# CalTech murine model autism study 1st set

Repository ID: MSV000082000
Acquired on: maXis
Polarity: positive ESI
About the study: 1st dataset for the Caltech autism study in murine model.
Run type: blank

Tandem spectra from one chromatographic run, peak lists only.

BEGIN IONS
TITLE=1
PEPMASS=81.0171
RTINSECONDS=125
76.514 11
79.019 16
81.016 100
END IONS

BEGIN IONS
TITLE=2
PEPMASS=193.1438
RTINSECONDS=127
79.023 100
114.092 41
116.073 43
116.987 20
123.015 54
130.997 48
134.901 41
149.110 28
155.053 38
161.039 48
176.108 52
END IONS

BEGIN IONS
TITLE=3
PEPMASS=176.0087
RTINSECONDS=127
116.004 14
125.010 14
137.005 7
146.007 100
147.003 6
155.014 4
176.011 3
END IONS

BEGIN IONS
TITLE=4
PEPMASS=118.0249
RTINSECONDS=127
93.032 11
97.010 8
98.981 9
106.995 15
108.017 12
109.018 14
114.038 6
115.027 21
115.110 10
115.987 13
116.005 100
END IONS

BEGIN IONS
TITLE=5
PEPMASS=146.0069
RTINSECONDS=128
79.022 5
84.960 8
96.045 3
116.005 29
117.002 6
119.003 4
119.049 5
123.992 6
125.010 45
133.002 4
133.995 5
134.019 7
137.004 13
137.027 5
146.007 100
END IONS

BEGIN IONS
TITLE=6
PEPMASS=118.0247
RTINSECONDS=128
95.010 23
116.005 100
END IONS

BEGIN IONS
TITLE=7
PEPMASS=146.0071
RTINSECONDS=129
79.022 5
81.030 7
84.965 4
95.015 5
102.970 3
107.001 4
108.005 4
113.058 2
116.005 9
116.912 4
121.967 6
122.018 3
123.989 12
125.006 14
126.012 5
127.005 4
127.077 7
137.001 3
137.141 5
146.007 100
END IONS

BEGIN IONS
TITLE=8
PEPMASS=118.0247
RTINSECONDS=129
77.059 18
115.027 20
116.006 100
116.121 23
118.026 21
END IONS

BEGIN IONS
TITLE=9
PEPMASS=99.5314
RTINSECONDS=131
86.014 62
91.616 100
97.512 71
97.590 71
END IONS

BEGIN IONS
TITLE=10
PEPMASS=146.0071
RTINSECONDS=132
84.958 5
89.040 5
95.016 3
97.025 4
104.016 5
111.114 4
116.003 10
116.967 5
117.003 5
118.062 4
118.086 7
123.993 14
125.012 52
129.092 2
133.004 7
134.921 3
136.903 6
136.940 8
137.003 8
137.998 5
146.007 100
END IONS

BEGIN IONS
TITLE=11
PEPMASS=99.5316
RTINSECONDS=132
95.511 59
96.533 54
97.512 100
END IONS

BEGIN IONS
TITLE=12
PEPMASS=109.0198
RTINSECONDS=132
81.071 45
86.005 31
87.005 100
95.005 29
96.009 36
98.999 22
101.980 33
END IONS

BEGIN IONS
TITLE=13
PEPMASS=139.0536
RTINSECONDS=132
79.022 100
97.007 8
107.001 7
116.006 67
117.004 7
118.002 6
121.934 5
125.010 65
126.011 23
127.007 5
139.054 9
END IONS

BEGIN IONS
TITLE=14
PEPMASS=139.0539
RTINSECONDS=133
79.021 100
80.024 15
107.002 9
108.001 9
108.996 9
116.006 81
117.003 17
118.001 10
121.061 17
125.012 67
126.016 12
127.008 8
134.016 16
137.057 6
END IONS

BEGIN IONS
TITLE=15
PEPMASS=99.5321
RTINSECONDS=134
88.494 35
95.008 100
96.000 23
96.522 17
96.670 22
96.749 15
97.513 23
END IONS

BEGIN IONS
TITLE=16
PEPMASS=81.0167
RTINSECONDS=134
76.517 18
79.017 10
81.017 100
END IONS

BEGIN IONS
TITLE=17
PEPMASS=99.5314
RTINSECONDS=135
88.024 21
95.008 100
END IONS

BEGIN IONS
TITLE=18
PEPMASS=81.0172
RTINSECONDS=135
79.019 10
81.018 100
END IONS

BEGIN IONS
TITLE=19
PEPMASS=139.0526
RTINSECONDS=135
79.022 100
98.058 3
107.000 14
107.033 3
111.080 5
111.971 3
116.006 88
117.003 29
120.043 5
120.995 6
121.865 8
125.010 79
126.010 14
131.008 5
135.012 5
139.053 5
END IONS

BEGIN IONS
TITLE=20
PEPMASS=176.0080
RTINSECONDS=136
116.006 15
125.010 16
137.005 4
146.006 100
147.007 6
155.014 6
END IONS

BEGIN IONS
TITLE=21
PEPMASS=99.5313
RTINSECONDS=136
86.005 31
87.004 38
88.025 44
96.009 100
END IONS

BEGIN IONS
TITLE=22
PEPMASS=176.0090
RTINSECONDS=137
116.006 15
125.011 13
126.009 3
137.004 6
146.007 100
147.007 7
155.015 3
END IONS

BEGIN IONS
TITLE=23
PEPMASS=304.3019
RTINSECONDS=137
80.053 6
95.085 5
113.059 6
114.039 5
154.089 7
156.033 5
164.990 7
171.054 5
193.127 5
211.203 5
220.095 4
225.109 4
229.094 8
231.213 4
243.102 4
249.162 5
258.201 4
260.083 6
285.139 4
296.160 6
302.689 5
304.299 100
END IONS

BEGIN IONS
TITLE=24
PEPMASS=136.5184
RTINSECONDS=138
79.022 18
116.006 98
125.012 100
131.905 14
END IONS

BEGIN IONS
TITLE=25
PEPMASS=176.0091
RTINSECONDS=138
116.006 10
125.010 14
146.007 100
147.005 16
155.012 3
END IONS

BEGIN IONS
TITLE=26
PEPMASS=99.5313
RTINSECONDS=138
79.019 55
81.070 41
86.004 42
95.008 100
98.013 36
END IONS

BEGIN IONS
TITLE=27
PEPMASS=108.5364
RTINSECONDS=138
77.994 24
79.022 28
86.003 37
95.006 100
96.012 66
97.011 35
100.930 35
104.015 31
107.017 37
END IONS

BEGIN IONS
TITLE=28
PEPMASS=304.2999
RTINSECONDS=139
95.085 5
107.068 4
126.048 6
182.112 5
185.084 5
191.052 8
201.131 6
215.059 4
218.946 5
225.044 4
229.125 4
229.893 5
230.239 4
246.155 4
251.196 9
259.051 5
262.215 5
269.225 4
270.216 4
287.155 7
302.202 4
304.299 100
END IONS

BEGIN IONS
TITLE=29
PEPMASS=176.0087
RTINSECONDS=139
79.019 3
116.006 35
125.013 17
126.012 5
137.003 20
146.007 100
146.139 3
147.004 13
152.968 3
155.012 11
156.012 4
176.011 7
END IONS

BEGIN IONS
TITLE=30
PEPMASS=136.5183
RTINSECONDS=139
79.025 14
95.010 5
95.099 5
97.990 5
107.002 5
107.132 6
115.026 6
115.873 4
116.006 64
116.140 5
117.001 6
120.040 4
125.010 100
125.999 6
126.010 7
END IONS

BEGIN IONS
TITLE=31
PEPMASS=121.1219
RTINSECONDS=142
74.936 6
76.999 20
79.021 13
79.075 32
86.004 14
91.058 5
94.054 4
95.008 7
95.047 10
103.064 5
103.113 54
105.032 10
109.022 22
110.011 6
116.005 7
116.018 9
118.005 9
118.025 60
121.122 100
END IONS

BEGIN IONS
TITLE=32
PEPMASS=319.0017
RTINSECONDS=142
114.057 17
119.005 10
119.024 11
125.071 19
133.046 14
137.099 12
160.042 11
162.974 45
168.954 14
180.983 68
192.103 10
198.995 100
215.024 15
239.159 10
240.988 43
257.247 26
259.000 29
260.009 15
267.167 12
275.025 72
304.117 22
312.684 13
END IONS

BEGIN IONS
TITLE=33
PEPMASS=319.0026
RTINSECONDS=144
79.023 37
106.063 16
114.057 21
160.990 13
162.973 58
163.981 14
180.983 100
181.981 15
197.019 15
198.996 50
227.106 18
240.987 93
241.994 24
242.986 16
250.097 16
255.204 14
257.015 38
257.249 21
258.996 61
259.068 19
275.027 34
317.199 14
END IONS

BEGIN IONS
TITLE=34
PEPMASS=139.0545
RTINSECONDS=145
78.979 6
79.022 100
95.042 3
106.973 4
107.997 6
116.006 42
116.961 4
117.008 8
117.999 4
119.992 5
124.974 5
125.011 47
126.009 15
END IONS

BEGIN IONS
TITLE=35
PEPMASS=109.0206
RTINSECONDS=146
78.014 35
86.005 100
87.006 45
92.045 35
99.001 34
105.013 42
END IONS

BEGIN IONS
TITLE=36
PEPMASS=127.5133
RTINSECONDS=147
84.959 10
97.995 14
106.000 14
107.992 16
116.006 62
116.033 12
117.007 26
123.991 16
124.993 39
125.010 100
END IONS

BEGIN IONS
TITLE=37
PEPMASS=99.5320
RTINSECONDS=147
82.014 21
86.004 100
95.009 99
97.014 35
97.895 21
END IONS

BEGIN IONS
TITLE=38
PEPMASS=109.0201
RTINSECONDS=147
79.022 95
86.009 100
87.006 61
88.006 44
95.008 62
96.016 74
104.010 52
104.116 21
107.016 51
109.021 79
END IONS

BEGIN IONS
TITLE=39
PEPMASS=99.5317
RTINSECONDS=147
81.019 39
86.005 36
87.004 40
95.009 100
95.073 53
97.026 46
97.098 13
END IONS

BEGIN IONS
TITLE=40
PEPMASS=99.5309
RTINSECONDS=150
79.020 36
86.008 46
87.005 27
95.009 100
END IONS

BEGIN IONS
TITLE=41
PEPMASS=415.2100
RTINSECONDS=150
80.047 11
86.064 11
106.068 14
119.086 100
120.088 22
135.078 48
139.106 12
157.099 12
161.094 46
225.077 15
257.051 14
268.204 16
272.103 12
279.126 19
288.116 10
293.879 12
340.033 11
388.727 13
399.176 16
401.875 11
413.227 23
413.435 13
END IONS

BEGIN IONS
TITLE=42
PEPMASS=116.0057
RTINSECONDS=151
88.057 5
95.010 10
98.976 10
107.001 8
116.006 100
END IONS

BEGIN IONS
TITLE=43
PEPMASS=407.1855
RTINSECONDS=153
80.051 12
97.048 14
114.057 39
125.071 79
126.056 45
143.082 41
161.092 100
163.108 62
171.116 12
216.077 12
217.064 17
271.027 16
281.098 15
293.136 20
295.144 13
296.145 12
341.126 18
343.134 11
359.133 28
361.151 29
365.146 13
407.188 34
END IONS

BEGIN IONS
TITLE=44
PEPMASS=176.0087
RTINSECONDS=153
86.004 3
97.063 3
106.082 4
116.006 31
117.003 9
125.011 16
146.007 100
146.812 4
147.007 14
155.015 5
157.122 4
166.079 3
END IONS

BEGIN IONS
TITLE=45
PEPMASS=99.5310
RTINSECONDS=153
77.001 88
79.021 88
95.011 100
END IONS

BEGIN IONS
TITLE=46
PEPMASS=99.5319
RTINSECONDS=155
75.024 100
86.004 96
95.011 46
97.991 52
END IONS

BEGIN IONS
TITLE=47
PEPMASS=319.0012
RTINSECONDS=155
80.052 12
84.962 17
85.053 16
97.028 12
121.105 14
160.046 11
162.972 41
163.108 13
174.022 11
180.986 55
198.996 41
199.995 11
200.994 12
215.982 12
229.020 15
240.989 100
241.068 13
241.114 13
258.998 53
260.873 12
280.033 16
287.057 15
END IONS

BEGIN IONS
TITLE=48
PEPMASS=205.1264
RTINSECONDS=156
77.004 6
79.023 12
121.070 11
127.096 7
139.981 7
145.102 12
147.022 7
147.071 8
152.990 7
161.092 11
163.114 100
163.146 11
164.110 7
172.080 6
179.146 9
181.131 22
182.144 9
185.996 9
186.978 7
187.107 9
198.995 13
205.129 56
END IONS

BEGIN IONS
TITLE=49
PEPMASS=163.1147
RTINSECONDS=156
75.020 14
77.006 4
79.024 8
84.959 16
93.036 5
104.047 6
105.033 6
107.054 4
116.967 4
119.002 5
121.067 9
140.052 7
145.018 4
153.988 7
156.086 8
161.095 6
163.112 100
END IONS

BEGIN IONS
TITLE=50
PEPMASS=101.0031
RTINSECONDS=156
78.997 9
79.019 10
84.080 13
88.023 64
95.008 23
97.028 16
101.004 100
END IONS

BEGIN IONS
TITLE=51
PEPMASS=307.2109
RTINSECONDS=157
95.017 15
122.018 14
137.011 28
139.021 17
153.003 99
155.016 61
161.093 15
171.016 44
217.042 18
223.119 50
236.829 13
239.114 20
245.048 18
248.968 30
259.079 17
262.200 13
266.996 12
274.099 19
290.152 14
293.134 16
305.307 59
307.211 100
END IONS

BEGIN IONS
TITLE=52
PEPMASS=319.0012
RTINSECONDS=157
84.081 9
98.063 10
114.053 10
160.040 10
162.971 41
176.970 8
180.983 100
188.051 8
198.974 8
198.996 47
240.988 48
242.985 11
244.011 11
257.249 19
258.113 8
258.994 19
269.111 10
276.129 8
282.172 9
283.795 10
284.199 9
317.146 9
END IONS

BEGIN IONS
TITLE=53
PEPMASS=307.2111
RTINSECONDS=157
114.053 10
121.010 9
125.076 14
136.972 10
137.006 25
153.010 25
155.010 14
156.018 9
171.016 57
172.016 16
172.044 12
172.991 11
181.018 13
188.966 28
206.975 9
223.116 20
234.128 12
245.167 22
248.969 80
283.090 15
305.300 35
307.213 100
END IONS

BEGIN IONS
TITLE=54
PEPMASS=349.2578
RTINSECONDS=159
107.089 12
125.074 11
129.093 12
139.015 11
153.006 17
155.020 31
160.050 18
161.090 25
171.012 37
185.091 16
225.109 13
239.110 48
240.118 13
268.137 14
286.972 19
287.015 15
306.950 16
307.213 100
308.217 42
309.222 22
347.149 17
349.261 77
END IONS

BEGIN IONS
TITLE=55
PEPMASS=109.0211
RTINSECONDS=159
86.005 28
87.004 35
95.009 89
98.015 48
104.021 100
106.859 44
END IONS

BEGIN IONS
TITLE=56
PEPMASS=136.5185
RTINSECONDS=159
79.022 11
108.988 11
116.006 100
118.002 10
123.992 16
124.045 5
125.010 75
134.990 12
END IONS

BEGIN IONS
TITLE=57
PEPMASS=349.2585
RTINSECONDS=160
79.025 16
114.041 19
121.015 21
137.007 38
153.003 19
163.109 16
171.014 100
182.086 16
185.098 25
213.884 24
217.058 17
223.121 28
230.118 19
231.073 17
239.114 78
240.114 30
295.091 16
307.211 85
308.209 29
330.101 17
347.187 20
349.260 90
END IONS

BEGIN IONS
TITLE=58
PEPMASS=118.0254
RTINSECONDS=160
95.031 22
96.993 25
100.076 19
104.018 25
112.006 12
114.032 11
115.023 23
115.982 19
116.006 100
116.136 21
118.026 19
END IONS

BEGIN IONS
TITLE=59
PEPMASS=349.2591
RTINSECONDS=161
121.011 21
122.018 14
137.009 14
138.007 11
153.004 40
155.017 36
171.014 25
223.116 74
224.118 12
230.100 10
239.121 11
240.113 11
288.966 32
293.209 11
304.110 12
307.211 100
308.024 13
308.212 28
309.244 11
322.145 13
347.178 13
349.259 56
END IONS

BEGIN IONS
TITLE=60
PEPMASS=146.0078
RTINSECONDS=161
84.081 6
84.959 4
93.036 2
95.014 3
104.048 7
105.024 4
107.052 3
115.958 4
116.006 47
116.146 4
118.084 3
121.068 4
123.988 2
125.010 22
126.009 6
127.092 7
135.006 4
135.079 5
137.157 6
146.007 100
END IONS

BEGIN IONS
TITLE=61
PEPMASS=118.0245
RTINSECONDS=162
79.021 11
115.056 10
116.005 100
END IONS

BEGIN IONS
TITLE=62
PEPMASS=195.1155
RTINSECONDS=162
89.060 11
118.020 5
123.081 5
125.038 5
135.042 6
136.052 4
151.097 4
155.022 5
171.959 9
177.125 5
195.115 100
END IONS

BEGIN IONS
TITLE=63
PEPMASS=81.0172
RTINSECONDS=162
76.516 27
79.024 8
81.018 100
END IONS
